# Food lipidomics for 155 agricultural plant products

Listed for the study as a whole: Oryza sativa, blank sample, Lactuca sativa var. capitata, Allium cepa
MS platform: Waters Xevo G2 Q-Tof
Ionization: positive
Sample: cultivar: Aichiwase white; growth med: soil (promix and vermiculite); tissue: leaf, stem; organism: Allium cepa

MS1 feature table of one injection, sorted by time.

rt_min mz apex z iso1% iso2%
9.53 413.259 3.3e2 - - -
9.53 167.033 2.9e2 - - -
9.53 537.441 5.3e2 - - -
9.53 1425.383 4.6e2 - - -
9.53 409.382 4.1e2 - - -
9.54 908.834 1.2e3 - - -
9.54 169.136 3.7e2 - - -
9.54 872.590 8.9e2 - - -
9.54 1149.001 4.6e2 - - -
9.54 546.504 4.4e2 - - -
9.54 207.161 3.0e2 - - -
9.54 894.532 2.8e2 - - -
9.54 930.847 1.2e3 - - -
9.54 688.489 3.5e2 - - -
9.54 810.793 2.8e2 - - -
9.55 241.200 4.5e2 - - -
9.55 551.563 3.2e2 - - -
9.55 392.283 5.4e2 - - -
9.55 1149.979 4.7e2 - - -
9.56 758.576 7.3e2 - - -
9.56 690.502 5.6e2 - - -
9.56 931.874 5.4e2 - - -
9.56 782.556 5.6e2 - - -
9.56 1020.872 4.3e2 - - -
9.57 397.376 4.7e2 - - -
9.57 818.759 3.4e2 - - -
9.57 893.541 6.7e2 - - -
9.57 750.777 5.7e2 - - -
9.57 111.092 3.6e2 - - -
9.57 171.149 2.9e2 - - -
9.58 207.159 5.4e2 - - -
9.58 1009.884 4.5e2 - - -
9.58 716.524 3.8e2 - - -
9.58 688.506 2.9e2 - - -
9.58 971.871 2.7e2 - - -
9.58 1009.917 4.3e2 - - -
9.58 1148.982 3.8e2 - - -
9.58 958.862 7.9e2 - - -
9.58 997.885 7.4e2 - - -
9.58 1049.927 6.0e2 - - -
